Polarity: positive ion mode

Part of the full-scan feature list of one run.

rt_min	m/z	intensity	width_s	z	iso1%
8.60	186.970	5.3e1	5	-	-
8.60	154.973	2.4e1	9	-	-
8.64	187.935	3.4e1	72	-	-
8.71	135.976	2.2e1	17	-	-
8.72	141.967	5.8e1	48	-	-
8.76	111.024	8.2e1	5	-	-
8.76	112.021	3.8e1	4	-	-
8.77	186.967	4.9e1	7	-	-
8.81	100.967	2.2e1	10	-	-
8.84	112.021	4.2e1	6	-	-
8.84	139.995	3.5e1	26	-	-
8.84	184.939	2.3e1	21	-	-
8.84	147.950	2.1e1	8	-	-
8.89	141.002	4.5e1	23	-	-
8.91	125.972	3.2e1	61	-	-
8.93	135.979	2.0e1	5	-	-
8.94	128.959	2.1e1	17	-	-
8.96	143.001	2.0e1	19	-	-
8.98	111.024	1.0e2	4	-	-
8.98	145.963	6.0e1	69	-	-
9.00	101.971	4.3e1	46	-	-
9.05	182.973	2.8e1	14	-	-
9.05	114.971	2.1e1	27	-	-
9.06	405.228	4.7e1	13	-	-
9.10	486.117	3.8e1	13	-	-
9.10	369.185	3.4e1	13	-	-
9.11	243.894	3.7e1	26	-	-
9.13	141.969	4.8e1	10	-	-
9.13	355.129	2.3e1	11	-	-
9.18	325.057	3.6e1	8	-	-
9.18	487.122	2.7e1	5	-	-
9.18	154.975	2.5e1	31	-	-
9.20	141.966	4.7e1	11	-	-
9.20	409.176	4.2e1	9	-	-
9.20	135.980	2.3e1	4	-	-
9.22	418.243	2.0e2	17	-	-
9.22	323.055	8.5e1	12	-	-
9.22	281.115	4.6e1	14	-	-
9.22	133.982	3.9e1	92	-	-
9.22	297.102	2.0e1	5	-	-
9.23	387.195	1.2e3	16	1	32
9.23	121.071	2.1e2	15	1	12
9.23	474.270	2.1e2	14	1	31
9.23	466.244	1.8e2	15	-	-
9.23	404.226	1.8e2	14	-	-
9.23	489.126	1.4e2	13	1	32
9.23	105.075	1.1e2	15	1	13
9.23	323.060	9.0e1	16	-	-
9.23	488.284	8.5e1	15	-	-
9.23	267.135	7.4e1	14	-	-
9.23	790.424	6.0e1	8	-	-
9.23	222.063	4.4e1	13	-	-
9.23	791.413	3.9e1	7	-	-
9.23	425.157	2.7e1	13	-	-
9.23	482.126	2.6e1	12	-	-
9.23	202.998	2.4e1	10	-	-
9.23	223.062	2.2e1	16	-	-
9.25	486.127	3.8e1	7	-	-
9.25	415.652	2.1e1	7	1	37
9.25	125.970	2.1e1	8	-	-
9.34	145.961	5.7e1	13	-	-
9.37	141.969	5.5e1	9	-	-
9.37	154.972	2.1e1	7	-	-
9.39	139.994	4.6e1	19	-	-
9.44	145.964	5.1e1	15	-	-
9.45	111.024	9.1e1	9	-	-
9.45	112.022	5.8e1	4	-	-
9.47	187.934	3.2e1	62	-	-
9.49	154.975	2.6e1	38	-	-
9.49	142.999	2.0e1	8	-	-
9.51	243.899	2.9e1	20	-	-
9.51	135.978	2.1e1	17	-	-
9.57	141.000	5.0e1	23	-	-
9.59	141.004	4.3e1	11	-	-
9.59	101.971	3.4e1	9	-	-
9.61	153.967	2.4e1	4	-	-
9.64	139.997	3.0e1	9	-	-
9.66	178.998	2.0e1	21	-	-
9.73	182.971	2.7e1	19	-	-
9.76	117.968	6.6e1	6	-	-
9.81	112.025	3.1e1	5	-	-
9.85	125.972	2.9e1	14	-	-
9.88	135.980	2.0e1	12	-	-
9.90	141.965	5.0e1	9	-	-
9.96	209.205	2.1e1	11	-	-
9.98	145.963	5.4e1	45	-	-
9.98	112.022	3.3e1	6	-	-
10.00	139.996	3.6e1	17	-	-
10.03	141.967	4.8e1	29	-	-
10.05	125.972	2.4e1	28	-	-
10.07	243.900	3.3e1	20	-	-
10.10	135.978	2.3e1	11	-	-
10.12	187.931	2.4e1	6	-	-
10.13	112.963	2.4e1	4	-	-
10.15	140.958	3.4e1	10	-	-
10.19	137.973	4.1e1	43	-	-
10.19	139.994	3.2e1	19	-	-
10.19	241.894	2.5e1	10	-	-
10.20	101.513	4.9e1	432	-	-
10.20	187.936	2.8e1	71	-	-
10.20	147.946	2.1e1	7	-	-
10.22	154.976	2.5e1	19	-	-
10.22	185.934	2.2e1	10	-	-
10.27	253.228	7.7e1	15	-	-
10.29	346.313	4.8e1	11	-	-
10.30	191.189	8.1e1	17	-	-
10.30	209.200	3.0e1	10	-	-
10.32	135.124	5.8e1	15	-	-
10.34	149.944	2.1e1	8	-	-
10.34	341.285	2.1e1	10	-	-
10.41	133.983	3.5e1	31	-	-
10.42	140.962	3.5e1	17	-	-
10.44	185.930	2.0e1	17	-	-
10.47	145.961	5.0e1	11	-	-
10.47	243.898	3.4e1	10	-	-
10.51	139.996	3.8e1	35	-	-
10.54	241.900	2.5e1	13	-	-
10.58	111.024	8.5e1	6	-	-
10.61	182.970	2.4e1	16	-	-
10.68	245.892	2.2e1	9	-	-
10.70	145.963	5.1e1	22	-	-
10.70	154.974	2.0e1	7	-	-
10.71	145.961	4.6e1	7	-	-
10.75	111.024	1.4e2	9	-	-
10.75	112.022	7.0e1	8	-	-
10.80	297.097	2.2e1	10	-	-
10.81	140.996	4.9e1	17	-	-
10.81	187.939	2.4e1	12	-	-
10.83	154.974	2.2e1	4	-	-
10.85	184.994	4.8e1	36	-	-
10.87	117.967	8.3e1	166	-	-
10.88	138.986	6.1e1	84	-	-
10.88	243.896	3.7e1	19	-	-
10.88	114.966	2.3e1	11	-	-
10.92	101.076	2.0e1	14	-	-
10.97	143.000	2.0e1	8	-	-
11.00	154.978	2.0e1	15	-	-
11.00	100.964	2.0e1	32	-	-
11.02	145.962	4.6e1	30	-	-
11.02	243.899	3.9e1	10	-	-
11.04	137.974	2.8e1	33	-	-
11.05	113.970	7.4e1	228	-	-
11.09	114.969	2.0e1	8	-	-
11.14	111.024	1.3e2	4	-	-
11.14	182.973	2.2e1	31	-	-
11.17	182.969	2.1e1	11	-	-
11.21	243.898	4.1e1	46	-	-
11.22	241.900	2.7e1	6	-	-
11.26	139.994	3.9e1	14	-	-
11.29	101.971	4.5e1	264	-	-
11.32	140.963	2.9e1	11	-	-
11.32	114.969	2.1e1	15	-	-
11.36	158.970	4.9e1	35	-	-
11.38	245.892	2.2e1	11	-	-
11.39	141.967	4.4e1	32	-	-
11.41	137.972	3.2e1	44	-	-
11.44	111.024	1.7e2	9	-	-
11.44	112.022	6.8e1	10	-	-
11.44	100.017	6.0e1	471	-	-
11.46	145.965	3.8e1	7	-	-
11.46	241.895	2.9e1	27	-	-
11.46	181.937	2.0e1	10	-	-
11.48	182.970	2.5e1	11	-	-
11.48	140.959	2.5e1	8	-	-
11.49	141.001	4.6e1	8	-	-
11.49	187.938	2.2e1	4	-	-
11.51	100.964	2.0e1	17	-	-
11.58	187.933	2.1e1	6	-	-
11.61	141.006	4.5e1	10	-	-
11.61	139.996	3.6e1	23	-	-
11.75	101.076	2.1e1	19	-	-
11.77	186.983	2.9e1	7	-	-
11.82	187.936	2.3e1	15	-	-
11.87	182.973	2.5e1	21	-	-
11.94	112.023	5.6e1	7	-	-
11.94	101.015	4.7e1	69	-	-
11.94	141.967	3.6e1	50	-	-
11.97	141.000	4.4e1	24	-	-
12.00	158.969	3.1e1	15	-	-
12.02	572.455	2.1e1	11	-	-
12.04	111.024	9.8e1	13	-	-
12.04	528.438	3.8e1	9	-	-
12.06	112.022	4.4e1	15	-	-
12.07	245.894	2.0e1	10	-	-
12.09	484.403	2.6e1	11	-	-
12.09	440.372	2.5e1	9	-	-
12.12	147.942	2.0e1	20	-	-
12.16	158.971	2.9e1	38	-	-
12.21	243.896	4.8e1	30	-	-
12.23	241.896	2.4e1	19	-	-
12.26	140.998	5.7e1	14	-	-
12.28	100.963	2.1e1	7	-	-
12.29	243.900	3.3e1	8	-	-
12.31	143.000	2.0e1	11	-	-
12.31	137.970	2.0e1	13	-	-
12.36	135.977	2.2e1	21	-	-
12.41	184.996	5.4e1	10	-	-
12.41	114.967	2.1e1	7	-	-
12.45	141.003	4.1e1	9	-	-
12.45	147.942	2.4e1	13	-	-
12.46	245.893	2.9e1	7	-	-
12.46	182.974	2.6e1	11	-	-
12.48	133.982	4.3e1	15	-	-
12.50	145.963	5.8e1	88	-	-
12.51	139.996	3.9e1	49	-	-
12.53	111.024	9.2e1	7	-	-
12.55	112.021	4.6e1	9	-	-
12.62	297.096	2.1e1	14	-	-
12.63	279.172	3.3e1	9	-	-
12.63	205.097	2.3e1	9	-	-
12.65	381.109	2.5e1	7	-	-
12.67	112.022	6.6e1	4	-	-
12.77	184.994	4.6e1	19	-	-
12.82	100.513	2.5e2	666	-	-
12.82	101.015	4.1e1	71	-	-
12.82	111.525	2.0e1	8	-	-
12.91	243.898	4.7e1	26	-	-
12.91	133.983	3.8e1	29	-	-
12.96	141.002	6.0e1	23	-	-
12.96	141.966	3.0e1	24	-	-
12.99	113.970	4.2e1	93	-	-
13.08	223.999	2.1e1	6	-	-
13.14	145.962	4.9e1	36	-	-
13.18	186.991	2.0e1	16	-	-
13.20	140.999	4.3e1	17	-	-
13.20	139.995	3.6e1	38	-	-
13.23	142.996	2.3e1	10	-	-
13.23	135.979	2.1e1	9	-	-
13.26	145.965	4.8e1	15	-	-
13.28	243.896	4.6e1	47	-	-
13.30	111.526	2.5e1	7	-	-
13.31	241.898	2.3e1	41	-	-
13.33	111.024	1.3e2	9	-	-
13.38	142.998	2.3e1	26	-	-
13.40	117.967	6.3e1	33	-	-
13.45	141.005	3.4e1	14	-	-
13.47	141.966	2.9e1	23	-	-
13.48	101.077	2.6e1	41	-	-
13.52	147.948	2.0e1	23	-	-
13.54	182.971	4.4e1	74	-	-
13.59	112.022	7.4e1	8	-	-
13.60	139.991	2.6e1	16	-	-
13.69	140.999	4.8e1	5	-	-
13.74	186.989	2.2e1	5	-	-
13.76	184.995	5.0e1	86	-	-
13.77	139.994	2.7e1	8	-	-
13.81	570.491	2.1e1	12	-	-
13.82	746.596	5.2e1	14	-	-
13.82	245.891	2.8e1	30	-	-
13.84	111.525	2.1e1	12	-	-
13.86	241.898	2.1e1	12	-	-
13.88	702.569	6.2e1	29	-	-
13.94	658.538	6.8e1	12	1	43
13.96	138.986	6.3e1	150	-	-
13.98	614.514	6.3e1	28	-	-
13.98	243.895	5.0e1	15	-	-
13.98	141.003	4.5e1	18	-	-
13.98	145.963	4.3e1	53	-	-
14.01	570.486	6.1e1	11	-	-
14.01	141.966	2.2e1	22	-	-
14.03	615.524	2.2e1	12	-	-
14.05	182.972	4.7e1	50	-	-
14.06	658.545	5.7e1	5	-	-
14.08	243.899	4.4e1	12	-	-
14.10	526.458	5.8e1	14	-	-
14.11	445.140	2.1e1	7	-	-
14.13	746.599	4.6e1	11	-	-
14.16	438.402	2.2e1	8	-	-
14.18	138.986	6.0e1	47	-	-
14.18	703.571	2.4e1	8	-	-
14.20	243.894	4.1e1	8	-	-
14.20	716.593	2.3e1	6	-	-
14.22	658.539	5.5e1	14	1	44
14.25	184.996	3.7e1	35	-	-
14.28	614.506	6.3e1	12	-	-
14.32	570.483	5.6e1	14	-	-
14.33	570.490	5.9e1	10	-	-
14.35	527.457	2.1e1	10	-	-
14.44	482.432	3.4e1	26	1	35
14.44	438.395	2.0e1	11	-	-
14.45	139.992	2.4e1	12	-	-
14.49	702.568	3.0e1	6	-	-
14.56	138.982	3.3e1	7	-	-
14.66	427.398	5.7e1	11	-	-
14.66	570.482	3.1e1	10	-	-
14.67	526.451	3.6e1	7	1	31
14.69	256.274	9.2e1	5	-	-
14.69	141.000	3.4e1	7	-	-
14.71	637.333	2.7e1	6	-	-
14.71	184.998	2.5e1	8	-	-
14.71	141.971	2.2e1	9	-	-
14.79	139.994	2.1e1	26	-	-
14.79	658.546	2.0e1	5	-	-
14.86	141.002	2.1e1	7	-	-
14.88	270.290	9.2e1	7	1	20
14.90	145.966	2.3e1	9	-	-
14.93	282.293	1.0e2	6	-	-
14.96	139.999	2.1e1	6	-	-
15.07	112.021	5.6e1	8	-	-
15.07	139.996	2.8e1	7	-	-
15.10	614.508	2.5e1	35	-	-
15.12	243.897	6.9e1	52	-	-
15.12	245.894	3.8e1	11	-	-
15.13	243.898	8.1e1	45	-	-
15.13	621.301	5.2e1	7	-	-
15.13	658.546	2.7e1	11	-	-
15.17	614.522	2.3e1	13	-	-
15.18	101.513	4.2e1	43	-	-
15.20	115.971	1.5e2	31	-	-
15.20	117.967	6.2e1	26	-	-
15.20	147.942	2.6e1	12	-	-
15.22	133.983	5.2e1	18	-	-
15.22	113.971	4.4e1	36	-	-
15.22	101.971	3.2e1	15	-	-
15.22	338.364	2.7e1	13	-	-
15.24	141.966	3.1e1	14	-	-
15.25	142.998	2.3e1	6	-	-
15.25	658.534	2.0e1	15	-	-
15.27	138.986	7.5e1	23	-	-
15.27	100.962	2.1e1	12	-	-
15.29	101.015	4.0e1	21	1	15
15.29	224.000	2.3e1	18	-	-
15.29	284.925	2.0e1	30	-	-
15.30	702.581	2.0e1	15	-	-
15.34	182.972	6.6e1	74	-	-
15.34	145.963	3.4e1	56	-	-
15.41	111.024	1.6e2	6	-	-
15.41	112.023	6.1e1	6	-	-
15.42	139.994	2.9e1	30	-	-
15.44	245.893	4.3e1	34	-	-
15.47	101.015	3.3e1	22	-	-
15.47	658.541	2.8e1	10	-	-
15.49	715.230	2.8e1	13	-	-
15.49	141.967	2.6e1	16	-	-
15.51	570.488	2.9e1	12	-	-
15.51	614.521	2.1e1	7	-	-
15.52	228.214	2.4e1	9	-	-
15.54	271.285	6.9e2	5	1	27
15.54	256.275	4.7e1	6	-	-
15.58	526.453	2.8e1	6	-	-
15.63	184.992	2.0e1	5	-	-
15.66	485.430	2.4e1	3	-	-
15.68	339.363	7.7e1	11	-	-
15.68	149.940	3.1e1	47	-	-
15.68	147.939	3.0e1	24	-	-
15.69	141.971	2.3e1	6	-	-
15.71	536.199	2.3e1	9	-	-
15.73	338.358	2.9e2	10	-	-
15.75	384.365	2.0e2	11	1	28
15.75	243.895	5.2e1	16	1	22
15.78	102.099	2.6e1	9	-	-
15.80	484.420	3.6e1	8	-	-
15.80	536.191	3.5e1	30	1	49
15.81	282.289	2.4e1	32	-	-
15.85	149.942	3.5e1	34	-	-
15.85	271.292	3.3e1	10	-	-
15.85	102.094	2.2e1	9	-	-
15.85	614.523	2.0e1	10	-	-
15.86	406.946	5.3e1	3	-	-
15.88	112.021	3.4e1	6	-	-
15.88	184.996	2.0e1	16	-	-
15.92	406.951	2.6e1	4	-	-
15.93	243.897	4.9e1	28	-	-
15.95	171.156	2.1e1	7	-	-
15.98	149.939	3.2e1	10	-	-
16.02	284.308	1.5e2	5	1	24
16.02	182.969	2.4e1	7	-	-
16.10	310.325	2.0e2	5	-	-
16.10	391.295	2.5e1	6	-	-
16.17	143.970	3.2e1	10	-	-
16.26	336.338	3.7e1	8	-	-
16.31	149.943	3.0e1	17	-	-
16.31	111.025	2.6e1	7	-	-
16.32	147.941	3.4e1	53	-	-
16.32	628.228	2.4e1	5	-	-
16.32	630.229	2.0e1	7	-	-
16.49	101.076	1.9e2	113	1	7
16.49	170.105	2.1e1	21	-	-
16.53	149.939	3.0e1	11	-	-
16.56	102.097	2.6e1	20	-	-
16.73	392.310	2.6e1	6	-	-
16.92	610.208	4.5e1	10	1	57
17.02	149.942	2.6e1	34	-	-
17.05	536.193	1.2e2	6	-	-
17.05	537.193	7.7e1	5	-	-
17.07	538.192	4.9e1	5	-	-
17.07	147.943	2.3e1	12	-	-
17.09	338.357	1.3e2	5	-	-
17.09	228.206	3.6e1	6	-	-
17.14	144.991	2.4e1	29	-	-
17.22	102.093	3.3e1	23	-	-
17.24	149.939	2.8e1	11	-	-
17.55	147.940	2.6e1	35	-	-
17.62	102.097	6.1e1	12	-	-
17.62	102.133	5.4e1	7	-	-
17.72	362.947	2.6e1	6	-	-
17.73	226.963	6.7e1	8	-	-
17.73	158.974	3.4e1	6	-	-
17.75	234.976	2.4e1	7	-	-
17.82	453.810	2.0e2	4	-	-
